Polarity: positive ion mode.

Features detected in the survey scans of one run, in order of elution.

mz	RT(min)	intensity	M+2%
102.012	4.49	7.1e0	-
110.020	4.51	1.6e1	-
801.207	4.52	4.8e1	-
102.095	4.52	2.5e1	-
100.508	4.52	9.8e0	-
578.165	4.52	6.1e0	-
130.010	4.52	1.0e1	-
715.146	4.53	3.2e1	-
182.981	4.53	1.6e1	-
579.183	4.54	3.4e1	-
128.955	4.55	4.1e1	-
627.180	4.55	1.3e1	-
147.049	4.56	7.1e0	-
114.074	4.56	6.1e0	-
115.970	4.57	8.1e0	-
158.006	4.58	2.2e1	-
609.189	4.59	3.5e1	-
112.021	4.59	1.2e1	-
155.004	4.60	2.9e1	-
461.774	4.61	2.0e1	-
581.151	4.61	2.0e1	-
201.019	4.62	1.5e1	-
370.249	4.63	5.0e1	-
111.020	4.63	3.6e1	-
184.996	4.63	5.3e0	-
342.210	4.63	1.7e1	-
434.025	4.63	1.2e1	-
358.152	4.65	4.2e1	-
669.173	4.65	2.7e1	-
626.181	4.65	1.7e1	-
112.017	4.65	1.7e1	-
595.174	4.66	4.7e1	-
342.136	4.66	9.1e0	-
114.971	4.66	8.1e0	-
609.194	4.67	3.4e1	-
100.507	4.68	1.0e1	-
100.511	4.70	1.2e1	-
182.976	4.71	1.9e1	-
201.013	4.71	1.1e1	-
316.049	4.72	1.5e1	-
159.967	4.72	1.1e1	-
130.969	4.73	3.8e1	-
142.967	4.73	8.1e0	-
112.021	4.75	1.4e1	-
169.972	4.75	9.1e0	-
158.006	4.76	2.0e1	-
130.008	4.76	8.1e0	-
322.066	4.77	3.5e1	-
801.241	4.77	3.3e1	-
143.039	4.78	5.1e0	-
577.159	4.79	3.7e1	-
100.508	4.79	1.3e1	-
114.971	4.79	1.1e1	-
186.963	4.80	3.1e1	-
596.192	4.80	1.5e1	-
130.971	4.81	3.3e1	-
110.021	4.82	2.0e1	-
139.972	4.82	1.2e1	-
112.017	4.83	1.3e1	-
165.059	4.84	1.6e1	-
758.030	4.84	1.4e1	-
185.985	4.84	1.2e1	-
100.513	4.84	8.1e0	-
678.090	4.85	3.7e1	-
177.057	4.85	3.5e1	-
413.575	4.85	1.7e1	-
111.987	4.85	1.0e1	-
428.573	4.85	9.1e0	-
1565.354	4.86	2.8e1	-
815.193	4.86	2.8e1	-
763.186	4.86	2.4e1	-
1625.356	4.86	2.1e1	-
813.690	4.86	1.3e1	-
495.154	4.87	3.3e1	-
783.175	4.87	3.1e1	-
1594.346	4.87	3.0e1	-
1263.351	4.87	3.0e1	-
819.213	4.87	1.1e1	-
399.063	4.87	1.1e1	-
768.177	4.87	6.1e0	-
798.173	4.88	3.9e1	-
770.226	4.88	3.6e1	-
414.072	4.88	2.6e1	-
649.086	4.88	1.8e1	-
800.486	4.88	1.1e1	-
142.965	4.89	9.1e0	-
186.957	4.90	2.0e1	-
800.226	4.90	1.2e1	-
158.007	4.91	2.1e1	-
509.126	4.92	3.6e1	-
169.984	4.92	9.0e0	-
641.192	4.92	8.1e0	-
595.169	4.93	3.3e1	-
111.519	4.93	9.1e0	-
273.167	4.95	1.3e1	-
625.172	4.95	1.1e1	-
142.970	4.96	9.1e0	-
579.174	4.96	1.6e1	-
112.017	4.96	1.3e1	-
100.509	4.96	8.8e0	-
495.143	4.97	2.1e1	-
111.986	4.98	1.4e1	-
349.069	4.98	6.2e0	-
672.201	4.99	3.7e1	-
186.963	4.99	2.4e1	-
578.160	5.00	1.2e1	-
201.008	5.01	1.5e1	-
701.167	5.01	9.1e0	-
438.110	5.01	2.0e1	-
594.277	5.02	4.6e1	-
155.004	5.02	2.6e1	-
115.971	5.02	1.5e1	-
112.965	5.02	8.1e0	-
185.990	5.03	1.8e1	-
114.975	5.03	9.5e0	-
102.016	5.04	9.4e0	-
145.932	5.05	1.1e1	-
609.185	5.07	3.9e1	-
128.956	5.09	4.4e1	-
509.139	5.10	4.9e1	-
102.091	5.11	2.0e1	-
147.047	5.11	1.0e1	-
317.038	5.12	4.5e1	-
117.970	5.13	6.6e0	-
156.984	5.14	1.0e1	-
130.970	5.15	3.4e1	-
191.148	5.15	2.7e1	-
803.234	5.16	1.8e1	-
114.969	5.17	1.2e1	-
172.003	5.17	8.1e0	-
110.020	5.18	1.7e1	-
655.188	5.18	1.5e1	-
100.511	5.18	1.1e1	-
184.979	5.18	6.1e0	-
640.222	5.19	1.6e1	-
550.237	5.22	2.3e1	-
100.507	5.22	1.7e1	-
111.984	5.22	1.6e1	-
351.077	5.22	1.0e1	-
145.928	5.23	1.0e1	-
778.263	5.23	9.1e0	-
158.004	5.23	1.4e1	-
112.960	5.24	7.8e0	-
110.023	5.25	1.8e1	-
105.039	5.25	1.5e1	-
102.013	5.25	1.4e1	-
155.006	5.26	2.9e1	-
143.962	5.27	9.1e0	-
550.248	5.28	1.9e1	-
498.339	5.28	7.1e0	-
522.259	5.29	3.4e1	-
495.382	5.29	2.4e1	-
330.078	5.29	1.2e1	-
522.248	5.30	2.9e1	-
354.096	5.30	2.8e1	-
1038.672	5.30	1.3e1	-
1036.168	5.30	1.1e1	-
757.201	5.31	2.4e1	-
114.972	5.31	1.1e1	-
525.135	5.32	2.7e1	-
102.034	5.32	6.1e0	-
829.183	5.33	3.8e1	-
589.080	5.33	3.0e1	-
140.962	5.33	7.1e0	-
102.093	5.34	2.1e1	-
191.145	5.34	3.1e1	-
195.144	5.35	1.8e1	-
801.227	5.35	8.1e0	-
133.102	5.36	2.5e1	-
100.508	5.36	1.1e1	-
115.964	5.37	2.1e1	-
145.927	5.38	7.2e0	-
182.986	5.39	2.2e1	-
100.511	5.39	1.6e1	-
107.074	5.39	8.1e0	-
102.089	5.41	2.0e1	-
201.012	5.42	2.3e1	-
185.981	5.42	1.8e1	-
140.995	5.44	9.1e0	-
159.963	5.45	8.6e0	-
509.146	5.45	8.1e0	-
719.217	5.46	3.1e1	-
392.264	5.46	1.2e1	-
149.023	5.47	8.2e0	-
832.236	5.48	4.2e1	-
102.094	5.48	1.9e1	-
720.205	5.48	1.2e1	-
419.158	5.48	7.1e0	-
158.005	5.49	1.9e1	-
829.183	5.50	6.1e0	-
100.014	5.50	5.1e0	-
745.206	5.50	4.2e1	-
112.020	5.50	3.4e1	-
331.090	5.50	2.4e1	-
833.247	5.50	1.7e1	-
171.998	5.50	1.1e1	-
332.085	5.50	8.1e0	-
140.970	5.50	8.0e0	-
117.939	5.50	6.1e0	-
741.185	5.51	7.1e0	-
111.983	5.52	1.7e1	-
159.970	5.53	1.2e1	-
102.008	5.53	6.8e0	-
114.971	5.54	1.1e1	-
130.972	5.55	3.6e1	-
182.991	5.56	1.7e1	-
149.961	5.56	6.5e0	-
156.972	5.58	9.8e0	-
158.005	5.59	2.6e1	-
433.256	5.60	2.4e1	-
666.212	5.60	1.2e1	-
497.204	5.61	8.1e0	-
185.989	5.62	1.5e1	-
201.007	5.62	1.2e1	-
102.016	5.62	9.1e0	-
142.969	5.62	7.7e0	-
159.964	5.63	1.0e1	-
139.995	5.64	8.1e0	-
130.967	5.66	4.1e1	-
720.234	5.66	2.1e1	-
100.507	5.67	1.4e1	-
143.965	5.67	1.1e1	-
130.014	5.67	1.0e1	-
110.018	5.69	1.7e1	-
773.229	5.69	8.1e0	-
114.079	5.69	7.1e0	-
241.887	5.69	5.5e0	-
739.198	5.71	1.4e1	-
177.056	5.71	6.1e0	-
101.508	5.71	5.2e0	-
115.965	5.72	1.7e1	-
139.963	5.72	8.1e0	-
186.960	5.73	3.2e1	-
158.007	5.73	1.9e1	-
111.987	5.74	1.7e1	-
772.233	5.74	1.2e1	-
117.933	5.74	8.1e0	-
771.206	5.76	2.7e1	-
128.955	5.78	4.2e1	-
213.152	5.78	3.2e1	-
580.138	5.78	1.4e1	-
142.960	5.78	8.1e0	-
126.961	5.80	6.1e0	-
110.020	5.81	1.6e1	-
186.963	5.82	3.0e1	-
115.969	5.82	1.4e1	-
100.510	5.82	1.2e1	-
128.952	5.83	3.3e1	-
111.523	5.83	1.0e1	-
210.024	5.84	9.1e0	-
140.991	5.84	6.1e0	-
115.965	5.88	1.4e1	-
185.989	5.89	1.3e1	-
169.974	5.89	1.0e1	-
329.992	5.89	2.5e1	-
121.033	5.89	1.2e1	-
237.960	5.90	3.7e1	-
171.150	5.90	1.0e1	-
100.511	5.91	1.8e1	-
139.042	5.92	2.7e1	-
188.990	5.92	7.1e0	-
527.163	5.93	5.1e0	-
158.005	5.94	2.2e1	-
130.010	5.95	9.1e0	-
340.138	5.96	1.0e1	-
137.964	5.96	6.1e0	-
155.002	6.03	3.1e1	-
353.092	6.03	1.3e1	-
186.957	6.04	3.1e1	-
659.202	6.04	2.1e1	-
201.011	6.05	2.1e1	-
145.932	6.05	1.1e1	-
100.509	6.05	2.0e1	-
117.964	6.06	8.1e0	-
114.965	6.06	7.1e0	-
699.201	6.07	3.2e1	-
223.988	6.07	5.1e0	-
128.954	6.08	4.4e1	-
631.168	6.08	2.3e1	-
117.940	6.08	9.1e0	-
182.990	6.09	1.8e1	-
112.957	6.09	1.4e1	-
130.004	6.10	7.1e0	-
112.519	6.10	5.5e0	-
689.209	6.13	2.6e1	-
139.963	6.14	1.1e1	-
102.093	6.16	2.5e1	-
110.019	6.16	2.3e1	-
155.001	6.18	3.8e1	-
241.889	6.21	1.0e1	-
115.967	6.22	1.7e1	-
139.994	6.22	9.8e0	-
186.960	6.22	3.3e1	-
128.956	6.23	4.0e1	-
110.021	6.26	2.5e1	-
158.004	6.26	2.2e1	-
182.979	6.26	1.7e1	-
112.016	6.27	3.0e1	-
111.983	6.27	1.8e1	-
145.932	6.27	1.1e1	-
670.196	6.27	6.1e0	-
139.990	6.28	1.2e1	-
137.989	6.28	9.9e0	-
112.960	6.28	9.1e0	-
182.984	6.30	2.2e1	-
111.520	6.30	9.2e0	-
457.122	6.31	1.0e1	-
185.992	6.32	1.6e1	-
669.163	6.33	8.7e0	-
155.003	6.33	3.3e1	-
433.135	6.33	6.5e0	-
201.011	6.34	2.3e1	-
111.983	6.34	1.6e1	-
139.993	6.34	1.2e1	-
140.993	6.34	7.1e0	-
430.134	6.36	2.8e1	-
275.889	6.36	7.1e0	-
669.190	6.38	1.2e1	-
113.018	6.39	5.1e0	-
100.015	6.43	6.1e0	-
137.990	6.43	6.1e0	-
159.966	6.44	1.1e1	-
171.992	6.44	1.1e1	-
126.965	6.44	6.5e0	-
171.150	6.44	6.1e0	-
158.003	6.46	1.7e1	-
146.980	6.47	5.1e0	-
110.018	6.49	2.0e1	-
154.999	6.49	3.1e1	-
111.523	6.49	9.1e0	-
130.013	6.49	8.2e0	-
158.006	6.52	2.4e1	-
169.979	6.53	1.6e1	-
102.092	6.54	2.6e1	-
186.963	6.55	3.5e1	-
171.998	6.55	1.4e1	-
128.955	6.55	4.2e1	-
110.019	6.55	2.5e1	-
241.889	6.56	1.3e1	-
111.520	6.57	1.0e1	-
130.007	6.58	1.2e1	-
182.986	6.59	2.1e1	-
142.967	6.59	8.1e0	-
112.962	6.60	1.3e1	-
114.964	6.60	6.0e0	-
155.002	6.61	3.4e1	-
139.967	6.61	9.5e0	-
112.018	6.65	2.9e1	-
158.003	6.67	2.0e1	-
171.996	6.67	8.8e0	-
128.951	6.68	3.7e1	-
130.003	6.68	7.3e0	-
114.970	6.69	1.2e1	-
130.971	6.70	4.4e1	-
113.018	6.71	6.1e0	-
111.980	6.71	1.9e1	-
154.999	6.73	3.8e1	-
171.999	6.73	9.8e0	-
147.975	6.73	6.1e0	-
171.146	6.73	5.1e0	-
158.007	6.74	1.7e1	-
130.013	6.74	1.1e1	-
117.931	6.74	5.1e0	-
128.955	6.77	4.7e1	-
303.887	6.77	8.1e0	-
633.303	6.77	6.1e0	-
114.077	6.77	6.1e0	-
115.968	6.80	1.9e1	-
130.007	6.80	1.0e1	-
111.982	6.81	1.7e1	-
128.034	6.82	5.1e0	-
201.019	6.82	2.3e1	-
182.986	6.82	2.2e1	-
176.971	6.82	6.1e0	-
186.962	6.83	4.0e1	-
113.017	6.83	7.1e0	-
185.988	6.84	1.7e1	-
100.510	6.86	1.9e1	-
145.930	6.87	1.2e1	-
165.985	6.87	7.1e0	-
110.019	6.88	1.9e1	-
126.959	6.88	6.2e0	-
110.022	6.89	2.3e1	-
117.967	6.90	6.4e0	-
100.012	6.92	8.8e0	-
130.017	6.92	7.1e0	-
182.984	6.93	2.3e1	-
112.522	6.93	8.7e0	-
159.975	6.95	1.3e1	-
110.019	6.97	2.8e1	-
158.007	6.98	1.8e1	-
241.888	6.98	1.7e1	-
143.962	6.98	1.2e1	-
332.091	6.98	3.1e1	-
169.979	6.98	1.2e1	-
111.520	6.98	1.1e1	-
114.968	6.99	1.2e1	-
303.890	6.99	1.0e1	-
112.514	7.00	9.8e0	-
391.296	7.00	6.1e0	-
